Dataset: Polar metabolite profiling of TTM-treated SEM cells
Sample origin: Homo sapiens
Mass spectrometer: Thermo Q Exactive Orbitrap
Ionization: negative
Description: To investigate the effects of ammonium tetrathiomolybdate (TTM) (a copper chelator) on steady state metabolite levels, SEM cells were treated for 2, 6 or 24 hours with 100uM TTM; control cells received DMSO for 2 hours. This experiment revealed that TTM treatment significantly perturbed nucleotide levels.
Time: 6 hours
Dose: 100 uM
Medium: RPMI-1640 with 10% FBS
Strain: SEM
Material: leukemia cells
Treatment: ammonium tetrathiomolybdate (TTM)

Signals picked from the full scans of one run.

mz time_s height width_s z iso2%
166.051 550 7.0e5 14 - -
190.072 550 6.6e5 36 - -
201.981 550 4.6e5 93 - -
374.090 550 3.4e5 9 - -
368.072 550 3.2e5 12 - -
208.025 550 3.0e5 29 - -
314.088 550 2.7e5 7 - -
166.054 551 1.2e6 137 - -
114.019 551 8.3e5 15 - -
96.977 551 4.9e5 156 - -
143.071 551 2.9e5 10 - -
238.035 551 2.6e5 23 - -
261.072 552 3.4e6 14 1 -
113.035 552 1.4e6 14 - -
136.040 552 6.2e5 32 - -
346.991 552 5.3e5 15 - -
151.025 552 3.9e5 23 - -
86.025 552 2.9e5 8 - -
509.094 552 2.8e5 15 - -
230.066 552 2.4e5 12 - -
184.025 553 2.6e6 51 - -
439.090 553 1.3e6 14 - -
295.885 553 8.0e5 18 - -
255.050 553 7.8e5 17 - -
436.109 553 3.5e5 13 - -
333.027 553 3.3e5 14 - -
290.087 553 3.1e5 21 - -
209.009 554 2.9e5 8 - -
169.014 556 3.1e6 17 - -
185.009 556 2.2e6 24 - -
438.093 556 3.6e5 13 - -
191.056 556 3.5e5 28 - -
275.021 556 3.3e5 15 - -
163.113 556 2.3e5 10 - -
133.014 557 3.5e6 31 - -
495.079 557 3.1e5 10 - -
463.108 557 3.0e5 9 - -
295.047 558 9.1e5 31 - -
276.987 558 8.8e5 6 - -
155.000 558 8.7e5 15 - -
139.040 558 7.6e5 33 - -
304.060 558 2.9e5 8 - -
138.056 558 2.7e5 13 - -
231.062 559 1.0e6 22 - -
180.030 559 8.0e5 20 - -
172.957 559 6.6e5 45 - -
210.040 559 6.0e5 39 - -
293.033 559 3.7e5 36 - -
99.045 559 2.9e5 10 - -
163.073 559 2.5e5 7 - -
200.997 559 2.4e5 8 - -
93.034 561 3.1e5 12 - -
87.045 563 3.6e5 35 - -
96.009 563 2.7e5 13 - -
302.088 563 2.4e5 8 - -
229.976 565 2.9e6 17 - -
288.083 565 2.1e6 15 1 -
411.104 565 9.8e5 36 - -
393.103 565 9.8e5 28 - -
448.077 565 7.4e5 13 - -
353.053 565 6.5e5 37 - -
348.056 565 5.5e5 22 - -
222.004 565 5.0e5 24 - -
349.059 565 4.6e5 27 - -
224.020 565 4.6e5 30 - -
460.959 565 4.1e5 6 - -
373.078 565 3.8e5 36 - -
183.013 565 3.6e5 8 - -
562.055 565 2.7e5 6 - -
431.083 565 2.6e5 7 - -
449.074 566 2.6e6 13 - -
273.061 566 1.6e6 15 - -
124.988 566 7.1e5 46 - -
387.057 566 6.7e5 40 - -
216.098 566 3.8e5 12 - -
475.001 566 3.6e5 16 - -
313.023 567 3.5e6 8 - -
437.074 567 2.3e6 5 - -
426.937 567 2.0e6 8 - -
169.991 567 2.0e6 7 - -
379.068 567 1.5e6 17 - -
259.984 567 1.5e6 7 - -
138.986 567 1.4e6 7 - -
421.079 567 1.0e6 10 - -
407.063 567 8.7e5 30 - -
146.038 567 8.3e5 12 - -
394.991 567 8.1e5 15 - -
305.032 567 8.0e5 32 - -
479.084 567 7.9e5 21 - -
408.083 567 6.7e5 7 - -
296.098 567 6.2e5 31 - -
325.021 567 5.7e5 10 - -
260.992 567 5.6e5 7 - -
237.124 567 5.6e5 92 - -
296.041 567 4.4e5 25 - -
397.025 567 4.0e5 36 - -
451.089 567 4.0e5 23 - -
119.035 567 3.7e5 45 - -
168.027 568 1.6e6 13 - -
350.975 568 1.3e6 6 - -
396.970 568 9.5e5 29 - -
201.051 568 7.7e5 16 - -
185.986 568 6.0e5 16 - -
421.099 568 5.6e5 18 - -
178.014 568 4.8e5 17 - -
378.075 568 4.7e5 18 - -
229.958 568 4.2e5 30 - -
323.042 568 4.1e5 39 - -
390.104 568 4.0e5 36 - -
157.050 568 4.0e5 25 - -
436.109 568 3.5e5 10 - -
185.969 568 3.2e5 8 - -
213.004 568 3.0e5 7 - -
324.093 568 2.9e5 16 - -
315.080 569 3.0e6 10 - -
317.051 569 2.5e6 22 - -
175.024 569 1.9e6 21 - -
356.062 569 1.8e6 15 - -
232.046 569 1.3e6 14 - -
367.088 569 1.3e6 22 - -
249.061 569 1.3e6 29 - -
173.009 569 1.2e6 18 - -
405.067 569 1.1e6 20 - -
234.025 569 9.8e5 17 - -
288.072 569 8.8e5 35 - -
147.043 569 8.0e5 13 - -
190.035 569 7.0e5 17 - -
376.088 569 6.5e5 18 - -
535.025 569 5.5e5 32 - -
340.067 569 4.2e5 30 - -
360.093 569 4.0e5 68 - -
311.041 569 4.0e5 63 - -
370.077 569 3.7e5 20 - -
436.090 569 3.5e5 10 - -
251.019 569 2.7e5 8 - -
74.025 571 3.3e6 15 - -
381.104 571 3.0e6 17 1 -
152.059 571 2.9e6 12 - -
321.046 571 2.0e6 20 - -
363.056 571 1.9e6 23 1 -
337.077 571 1.8e6 24 - -
271.045 571 1.6e6 16 - -
240.051 571 1.4e6 13 - -
351.057 571 1.3e6 17 - -
124.004 571 1.3e6 22 - -
155.035 571 1.1e6 47 - -
254.066 571 1.0e6 12 - -
339.057 571 9.5e5 15 - -
318.083 571 8.4e5 23 - -
258.061 571 7.8e5 18 - -
202.011 571 7.7e5 14 - -
167.035 571 7.2e5 50 - -
389.072 571 6.9e5 39 - -
381.067 571 6.8e5 18 - -
322.077 571 6.8e5 37 - -
344.062 571 6.6e5 17 - -
306.082 571 6.0e5 18 - -
185.045 571 5.7e5 56 - -
140.035 571 5.5e5 25 - -
158.046 571 5.5e5 16 - -
330.083 571 5.4e5 31 - -
374.072 571 5.3e5 15 - -
279.059 571 5.0e5 7 - -
458.039 571 4.9e5 26 - -
358.077 571 4.8e5 24 - -
208.046 571 4.5e5 10 - -
425.094 571 4.5e5 13 - -
242.030 571 4.5e5 25 - -
260.077 571 4.4e5 32 - -
232.036 571 4.0e5 8 - -
108.042 571 3.9e5 9 - -
345.082 571 3.8e5 12 - -
352.068 571 3.5e5 21 - -
262.056 572 3.5e6 14 - -
198.040 572 3.4e6 28 1 -
393.067 572 3.0e6 22 1 -
234.061 572 2.8e6 41 - -
377.072 572 2.7e6 23 - -
273.025 572 2.3e6 23 - -
384.057 572 2.2e6 13 1 -
259.045 572 2.1e6 53 - -
309.046 572 2.0e6 22 - -
292.067 572 1.9e6 14 - -
192.051 572 1.9e6 16 - -
205.035 572 1.8e6 29 - -
162.040 572 1.6e6 13 - -
227.019 572 1.6e6 15 - -
361.077 572 1.5e6 17 - -
299.040 572 1.4e6 23 - -
153.019 572 1.4e6 33 - -
329.112 572 1.4e6 10 - -
278.068 572 1.4e6 13 - -
202.035 572 1.4e6 13 - -
348.093 572 1.4e6 17 - -
375.057 572 1.2e6 48 - -
257.030 572 1.2e6 69 - -
291.072 572 1.2e6 28 - -
282.061 572 1.1e6 9 - -
314.051 572 1.1e6 20 - -
345.046 572 1.1e6 46 - -
